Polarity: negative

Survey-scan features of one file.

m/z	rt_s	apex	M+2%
419.185	755	6.6e1	-
547.161	756	6.0e1	54
379.158	756	3.3e1	-
485.285	758	9.9e1	-
100.934	762	4.3e1	-
100.932	775	3.5e1	-
311.171	783	3.3e1	-
481.264	799	4.4e1	-
447.254	884	3.7e2	7
713.183	910	5.8e1	-
714.178	917	3.5e1	-
116.926	925	2.5e2	-
1001.258	933	3.3e1	-
925.235	940	1.1e2	27
325.188	944	3.4e1	-
355.158	945	4.7e1	-
926.237	963	5.8e1	-
182.992	971	4.1e1	-
741.436	974	3.8e1	-
113.926	981	4.3e1	-
200.859	985	9.0e1	-
117.926	990	5.9e1	-
113.926	994	4.1e1	-
115.919	1018	4.5e2	-
100.933	1018	2.0e2	-
101.933	1018	4.7e1	-
113.928	1019	4.7e1	-
117.923	1030	3.9e1	-
293.180	1033	5.0e1	-
117.924	1033	4.4e1	-
293.179	1046	5.2e1	-
182.989	1054	7.5e1	-
113.928	1057	3.4e1	-
248.962	1062	9.8e1	-
316.949	1062	9.5e1	-
520.915	1062	6.7e1	-
588.902	1062	6.3e1	-
452.924	1062	5.2e1	-
112.985	1063	2.5e2	-
384.939	1063	5.8e1	-
180.975	1064	3.3e1	-
765.591	1069	4.3e1	-
274.863	1072	5.2e1	-
455.788	1075	6.3e1	-
103.922	1075	5.6e1	-
263.863	1075	5.5e1	-
644.644	1075	4.8e1	-
790.555	1075	3.8e1	-
540.712	1075	3.3e1	-
572.708	1076	7.7e1	-
217.862	1076	7.3e1	-
453.790	1076	7.2e1	-
537.710	1076	6.2e1	-
391.785	1076	5.6e1	-
263.871	1076	4.4e1	-
350.861	1076	3.9e1	-
352.854	1077	2.7e2	-
307.858	1077	1.4e2	-
469.785	1077	1.4e2	-
570.712	1077	1.2e2	-
102.949	1077	1.1e2	-
262.859	1077	8.0e1	-
658.640	1077	5.8e1	-
353.853	1077	4.0e1	-
533.717	1077	4.0e1	-
274.857	1077	3.9e1	-
573.694	1077	3.8e1	-
543.717	1077	3.5e1	-
751.544	1077	3.3e1	-
190.929	1078	1.5e2	-
146.938	1078	1.5e2	-
615.707	1078	8.7e1	-
541.711	1078	7.2e1	-
218.870	1078	5.6e1	-
718.628	1078	5.2e1	-
726.563	1078	5.0e1	-
418.747	1078	4.7e1	-
638.643	1078	3.8e1	-
641.627	1078	3.4e1	-
687.626	1080	5.9e1	-
681.604	1080	3.8e1	-
235.929	1080	3.4e1	-
422.753	1081	6.9e1	-
336.860	1081	6.3e1	-
671.588	1082	3.6e1	-
564.645	1083	6.3e1	-
757.518	1083	3.7e1	-
710.550	1083	3.6e1	-
144.897	1083	3.3e1	-
421.740	1084	5.8e1	-
305.789	1085	7.5e1	-
567.650	1085	4.6e1	-
304.789	1086	7.7e1	-
303.785	1086	4.6e1	-
669.547	1086	3.7e1	-
161.894	1087	5.6e1	-
447.704	1087	4.6e1	-
362.724	1087	3.5e1	-
451.700	1088	4.8e1	-
360.720	1088	3.8e1	-
218.830	1088	3.4e1	-
306.785	1089	6.3e1	-
308.786	1089	6.2e1	-
190.888	1089	4.0e1	-
363.715	1089	3.3e1	-
302.787	1091	6.7e1	-
146.899	1091	4.2e1	-
160.893	1094	9.3e1	-
450.693	1101	3.3e1	-
248.941	1102	3.9e1	-
310.789	1103	3.4e1	-
308.781	1107	4.4e1	-
302.785	1109	4.9e1	-
246.935	1110	3.5e1	-
306.787	1115	4.4e1	-
246.940	1118	3.9e1	-
304.791	1122	4.5e1	-
161.894	1142	4.4e1	-
158.892	1151	4.4e1	-
